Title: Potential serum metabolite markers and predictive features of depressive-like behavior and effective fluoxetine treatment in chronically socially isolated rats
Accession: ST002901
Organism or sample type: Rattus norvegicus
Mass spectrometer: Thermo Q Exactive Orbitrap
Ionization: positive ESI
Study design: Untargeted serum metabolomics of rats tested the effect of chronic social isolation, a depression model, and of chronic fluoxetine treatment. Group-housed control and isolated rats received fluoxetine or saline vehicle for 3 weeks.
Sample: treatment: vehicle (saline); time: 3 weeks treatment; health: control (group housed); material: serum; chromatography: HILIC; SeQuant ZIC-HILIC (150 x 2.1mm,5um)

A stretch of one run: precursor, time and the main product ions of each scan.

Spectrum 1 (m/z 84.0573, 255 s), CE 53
mz_values = [56.0500, 57.9454, 77.9235];
intensity_values = [100, 35, 35];

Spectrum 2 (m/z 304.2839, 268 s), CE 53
mz_values = [56.0499, 60.9994, 84.0451, 91.0542, 91.9497, 130.0659, 222.0032, 304.2859];
intensity_values = [40, 20, 26, 34, 32, 79, 31, 100];

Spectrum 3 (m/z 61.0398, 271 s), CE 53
mz_values = [61.0401];
intensity_values = [100];

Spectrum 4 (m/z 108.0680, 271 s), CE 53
mz_values = [56.9577, 57.9297, 68.9196, 91.9528];
intensity_values = [91, 87, 85, 100];

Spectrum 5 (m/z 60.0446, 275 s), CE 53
mz_values = [50.7525, 52.3889, 57.2767, 60.0449];
intensity_values = [1, 1, 1, 100];

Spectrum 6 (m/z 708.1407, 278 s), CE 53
mz_values = [83.9965, 106.0654, 126.9457, 134.0604, 213.8093, 248.0726, 443.4475, 551.8182, 655.6216];
intensity_values = [14, 28, 13, 100, 14, 13, 15, 13, 15];

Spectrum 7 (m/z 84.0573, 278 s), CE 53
mz_values = [56.0500, 81.0181];
intensity_values = [100, 37];

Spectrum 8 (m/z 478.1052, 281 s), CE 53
mz_values = [75.0141, 106.0654, 108.1126, 134.0601, 373.9898, 446.2567];
intensity_values = [18, 47, 19, 100, 20, 21];

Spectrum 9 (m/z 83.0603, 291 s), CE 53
mz_values = [75.6077, 83.0608];
intensity_values = [35, 100];

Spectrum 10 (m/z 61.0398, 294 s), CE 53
mz_values = [61.0402];
intensity_values = [100];

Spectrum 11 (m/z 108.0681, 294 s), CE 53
mz_values = [50.9930, 60.0463, 67.9493, 81.9680, 91.9502, 94.9224];
intensity_values = [70, 66, 89, 100, 77, 82];

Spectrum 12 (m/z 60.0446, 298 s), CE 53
mz_values = [60.0449, 60.0813];
intensity_values = [100, 23];

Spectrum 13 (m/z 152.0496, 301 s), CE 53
mz_values = [55.9219, 61.0022, 65.9790, 76.0743, 87.0177, 90.0004, 105.0414, 108.0108, 134.0270];
intensity_values = [7, 100, 6, 8, 32, 9, 8, 8, 13];

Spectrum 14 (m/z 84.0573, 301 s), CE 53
mz_values = [56.0500, 61.0415, 74.0965];
intensity_values = [100, 19, 33];

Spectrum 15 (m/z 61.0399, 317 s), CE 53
mz_values = [61.0402];
intensity_values = [100];

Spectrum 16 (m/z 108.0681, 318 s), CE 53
mz_values = [55.1312, 57.4979, 96.0850];
intensity_values = [82, 100, 93];

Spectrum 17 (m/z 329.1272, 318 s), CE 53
mz_values = [51.9266, 81.0452, 122.0717, 329.1295];
intensity_values = [18, 57, 100, 69];

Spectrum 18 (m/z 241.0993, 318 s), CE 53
mz_values = [53.9038, 90.0424, 91.9503, 127.0128, 128.0163, 129.0662, 191.2394];
intensity_values = [16, 18, 25, 82, 100, 27, 22];

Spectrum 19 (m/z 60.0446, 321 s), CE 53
mz_values = [58.1290, 60.0449];
intensity_values = [1, 100];

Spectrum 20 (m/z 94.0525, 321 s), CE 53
mz_values = [52.0187, 54.0343, 57.9105, 57.9518, 74.9256];
intensity_values = [68, 100, 58, 61, 82];

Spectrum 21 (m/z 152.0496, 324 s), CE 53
mz_values = [61.0022, 87.0177, 90.0004, 95.0217, 95.9625, 105.0420, 124.0760, 134.0267];
intensity_values = [100, 25, 14, 7, 6, 8, 8, 9];

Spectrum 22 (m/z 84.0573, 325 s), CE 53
mz_values = [50.4309, 56.0500, 60.6796, 65.5619];
intensity_values = [14, 100, 18, 16];

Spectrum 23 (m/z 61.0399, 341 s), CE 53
mz_values = [61.0401];
intensity_values = [100];

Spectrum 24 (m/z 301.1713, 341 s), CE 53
mz_values = [53.9687, 61.0291, 69.0340, 74.0870, 90.1092, 91.0829, 91.9516, 92.1105, 134.1210, 146.0219, 198.8853, 236.1540, 301.1716];
intensity_values = [25, 29, 44, 62, 31, 31, 64, 88, 100, 33, 32, 37, 38];

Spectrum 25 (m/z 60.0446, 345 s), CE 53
mz_values = [53.5976, 60.0449];
intensity_values = [1, 100];

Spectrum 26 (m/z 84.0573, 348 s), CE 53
mz_values = [50.4581, 51.1503, 51.6305, 56.0500, 75.5188, 81.7886];
intensity_values = [21, 21, 23, 100, 29, 26];

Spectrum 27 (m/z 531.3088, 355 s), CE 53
mz_values = [60.8855, 91.0548, 95.0499, 119.9269, 294.2168, 308.1338, 514.2858];
intensity_values = [48, 59, 51, 48, 54, 56, 100];

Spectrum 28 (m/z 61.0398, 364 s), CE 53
mz_values = [55.8955, 61.0401];
intensity_values = [1, 100];

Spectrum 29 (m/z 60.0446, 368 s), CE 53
mz_values = [54.0146, 60.0449];
intensity_values = [1, 100];

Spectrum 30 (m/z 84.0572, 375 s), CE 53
mz_values = [56.0499, 72.9374, 74.0783];
intensity_values = [100, 33, 39];

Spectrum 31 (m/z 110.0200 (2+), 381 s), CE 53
mz_values = [51.8797, 54.0799, 62.4549, 72.0984, 139.6766, 173.4616, 176.2932];
intensity_values = [66, 71, 74, 80, 86, 88, 100];

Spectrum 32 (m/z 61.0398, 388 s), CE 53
mz_values = [61.0401, 61.0848];
intensity_values = [100, 1];

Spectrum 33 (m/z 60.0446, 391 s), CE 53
mz_values = [60.0449, 60.0812];
intensity_values = [100, 9];

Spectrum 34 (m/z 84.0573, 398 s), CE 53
mz_values = [56.0500, 65.9485];
intensity_values = [100, 17];

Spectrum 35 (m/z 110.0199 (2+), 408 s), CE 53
mz_values = [55.4282, 57.4955, 58.3943, 58.4052, 66.8610, 78.4831, 86.3082, 91.1870, 91.9490, 153.8425, 156.1395, 166.5942, 194.3489, 202.9200];
intensity_values = [71, 78, 66, 74, 73, 75, 81, 76, 100, 81, 84, 83, 80, 91];

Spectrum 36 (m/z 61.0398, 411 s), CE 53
mz_values = [61.0401];
intensity_values = [100];

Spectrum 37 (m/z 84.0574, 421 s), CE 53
mz_values = [56.0500, 74.0965];
intensity_values = [100, 34];

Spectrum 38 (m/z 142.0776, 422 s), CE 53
mz_values = [51.9077, 56.9446, 101.0798, 115.0547, 142.0784];
intensity_values = [10, 11, 14, 67, 100];

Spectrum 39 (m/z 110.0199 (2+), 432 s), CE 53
mz_values = [52.7110, 75.8115, 91.9479, 103.8224, 113.9645, 151.4841, 155.7888, 166.2458];
intensity_values = [60, 67, 74, 68, 100, 77, 74, 76];

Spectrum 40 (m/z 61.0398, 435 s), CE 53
mz_values = [61.0401];
intensity_values = [100];

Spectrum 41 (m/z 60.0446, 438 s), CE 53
mz_values = [60.0449, 60.0813];
intensity_values = [100, 5];

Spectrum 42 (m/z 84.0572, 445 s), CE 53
mz_values = [50.0177, 56.0500, 71.0844, 74.0968];
intensity_values = [18, 100, 18, 25];

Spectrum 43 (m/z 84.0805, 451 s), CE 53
mz_values = [56.0499, 84.0811];
intensity_values = [39, 100];

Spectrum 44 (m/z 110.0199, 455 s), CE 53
mz_values = [51.1156, 54.2697, 55.0140, 74.5872, 83.7988, 99.0983];
intensity_values = [64, 77, 71, 74, 87, 100];

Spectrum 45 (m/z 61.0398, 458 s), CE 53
mz_values = [61.0401];
intensity_values = [100];

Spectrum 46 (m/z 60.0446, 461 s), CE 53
mz_values = [60.0449, 60.0813];
intensity_values = [100, 8];

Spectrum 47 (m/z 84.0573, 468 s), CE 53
mz_values = [56.0501, 74.0966];
intensity_values = [100, 22];

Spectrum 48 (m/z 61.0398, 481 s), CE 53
mz_values = [61.0401];
intensity_values = [100];

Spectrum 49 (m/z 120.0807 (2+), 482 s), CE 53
mz_values = [56.0941, 58.0655, 59.8132, 62.6766, 71.6169, 91.0543, 93.0701, 95.0496, 100.8912, 103.0546, 105.0454, 105.6452, 118.0654, 120.0813, 127.3316, 143.4582, 214.7580];
intensity_values = [4, 4, 3, 4, 4, 12, 6, 26, 4, 76, 6, 4, 4, 100, 3, 4, 4];

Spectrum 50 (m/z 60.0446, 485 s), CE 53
mz_values = [60.0449, 60.0812];
intensity_values = [100, 11];

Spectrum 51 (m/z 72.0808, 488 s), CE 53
mz_values = [55.0548, 72.0811];
intensity_values = [1, 100];

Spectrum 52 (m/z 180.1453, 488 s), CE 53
mz_values = [56.9427, 58.0284, 60.0578, 72.9374, 73.0611, 74.0870, 77.0786, 90.9480, 92.1106, 113.9640, 121.0958, 131.9743, 133.1373, 139.1192, 163.1197, 180.1462];
intensity_values = [22, 3, 12, 19, 4, 26, 5, 4, 100, 9, 4, 7, 27, 8, 3, 60];

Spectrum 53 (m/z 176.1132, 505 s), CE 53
mz_values = [57.0525, 85.0746, 98.0780, 100.0937, 101.0696, 111.0815, 129.1051];
intensity_values = [5, 7, 11, 6, 16, 58, 100];

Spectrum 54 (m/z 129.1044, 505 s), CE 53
mz_values = [55.0368, 57.0525, 83.0589, 98.0780, 100.0937, 101.0696, 110.0736, 111.0654, 111.0815, 129.1051];
intensity_values = [3, 11, 4, 23, 9, 37, 3, 12, 70, 100];

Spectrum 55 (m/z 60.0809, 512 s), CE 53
mz_values = [60.0449, 60.0813];
intensity_values = [92, 100];

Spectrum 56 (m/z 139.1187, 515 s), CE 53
mz_values = [92.1106];
intensity_values = [100];

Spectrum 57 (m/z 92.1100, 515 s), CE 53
mz_values = [52.0188, 60.0570, 61.0649, 74.0869, 92.1105];
intensity_values = [8, 3, 6, 14, 100];

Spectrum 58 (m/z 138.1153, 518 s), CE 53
mz_values = [75.0759, 91.1073, 92.1106];
intensity_values = [6, 90, 100];

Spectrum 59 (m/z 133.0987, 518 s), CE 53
mz_values = [86.0967, 87.1000];
intensity_values = [23, 100];

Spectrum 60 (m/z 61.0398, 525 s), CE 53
mz_values = [61.0401, 61.0846];
intensity_values = [100, 1];
